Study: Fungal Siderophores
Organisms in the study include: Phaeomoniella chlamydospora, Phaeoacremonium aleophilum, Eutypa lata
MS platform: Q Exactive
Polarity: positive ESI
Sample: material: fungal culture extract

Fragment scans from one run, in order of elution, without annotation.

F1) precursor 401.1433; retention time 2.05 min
(55.055 : 3)
(79.054 : 10)
(81.070 : 21)
(83.049 : 13)
(93.070 : 6)
(95.085 : 8)
(99.080 : 8)
(105.017 : 3)
(105.069 : 10)
(119.085 : 6)
(121.101 : 10)
(131.084 : 3)
(145.049 : 5)
(145.100 : 10)
(163.111 : 3)
(365.121 : 7)
(383.133 : 100)
(401.140 : 99)

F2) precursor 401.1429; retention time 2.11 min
(55.055 : 5)
(79.054 : 9)
(81.070 : 13)
(83.049 : 16)
(93.070 : 8)
(95.085 : 11)
(99.080 : 6)
(105.070 : 8)
(119.085 : 7)
(121.101 : 7)
(145.049 : 6)
(145.101 : 6)
(187.111 : 5)
(235.093 : 4)
(271.069 : 5)
(365.121 : 7)
(383.132 : 100)
(401.141 : 83)

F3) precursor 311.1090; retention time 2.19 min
(267.083 : 9)
(293.135 : 2)
(293.171 : 2)
(311.109 : 100)

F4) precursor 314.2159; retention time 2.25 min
(65.925 : 3)
(82.075 : 2)
(84.053 : 2)
(98.060 : 2)
(110.060 : 95)
(145.065 : 100)
(206.250 : 2)
(268.059 : 3)
(296.108 : 3)

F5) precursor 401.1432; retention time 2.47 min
(81.070 : 22)
(83.049 : 9)
(85.028 : 9)
(85.065 : 12)
(95.049 : 10)
(95.086 : 13)
(97.065 : 13)
(113.059 : 17)
(123.044 : 20)
(137.059 : 11)
(141.054 : 9)
(145.049 : 18)
(169.050 : 10)
(183.065 : 14)
(201.075 : 32)
(343.102 : 58)
(357.117 : 45)
(383.132 : 100)

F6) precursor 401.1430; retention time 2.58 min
(55.018 : 6)
(57.034 : 27)
(67.054 : 6)
(69.070 : 7)
(71.049 : 3)
(81.070 : 8)
(85.065 : 5)
(93.070 : 5)
(95.085 : 25)
(97.065 : 8)
(109.101 : 9)
(111.080 : 6)
(119.085 : 3)
(137.096 : 6)
(275.125 : 4)
(341.086 : 10)
(365.123 : 7)
(383.133 : 100)

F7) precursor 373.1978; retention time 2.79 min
(69.070 : 3)
(70.065 : 2)
(87.044 : 3)
(98.096 : 27)
(116.070 : 2)
(128.070 : 3)
(144.101 : 2)
(162.076 : 2)
(230.138 : 100)
(241.154 : 2)
(302.149 : 1)
(355.174 : 1)
(373.195 : 49)

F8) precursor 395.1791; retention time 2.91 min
(60.080 : 1)
(87.044 : 2)
(113.018 : 1)
(138.052 : 3)
(155.033 : 1)
(155.051 : 2)
(184.058 : 6)
(202.107 : 9)
(210.818 : 2)
(230.140 : 2)
(250.105 : 2)
(252.120 : 19)
(289.216 : 2)
(298.126 : 33)
(372.126 : 2)
(374.384 : 1)
(377.166 : 2)
(395.178 : 100)

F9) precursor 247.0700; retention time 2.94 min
(55.018 : 1)
(55.055 : 2)
(81.034 : 2)
(83.049 : 30)
(95.013 : 3)
(109.028 : 2)
(126.994 : 1)
(129.010 : 4)
(130.989 : 2)
(145.005 : 2)
(147.080 : 2)
(155.033 : 2)
(173.000 : 9)
(175.075 : 1)
(191.010 : 100)
(211.051 : 1)
(229.062 : 29)
(247.073 : 48)

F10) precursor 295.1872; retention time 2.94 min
(277.143 : 1)
(295.188 : 100)

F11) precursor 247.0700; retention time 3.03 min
(55.018 : 1)
(55.054 : 1)
(81.033 : 2)
(83.049 : 28)
(95.013 : 3)
(109.028 : 2)
(126.994 : 2)
(129.010 : 4)
(130.989 : 2)
(145.005 : 2)
(147.080 : 3)
(155.033 : 2)
(173.000 : 9)
(175.075 : 1)
(191.010 : 100)
(229.062 : 29)
(229.122 : 1)
(247.072 : 49)

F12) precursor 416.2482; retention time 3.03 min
(73.029 : 91)
(89.060 : 100)
(133.086 : 67)
(157.847 : 3)
(177.112 : 20)
(205.106 : 4)
(212.947 : 3)
(342.805 : 3)
(371.226 : 48)
(375.215 : 4)
(398.115 : 5)
(399.222 : 68)
(416.251 : 57)
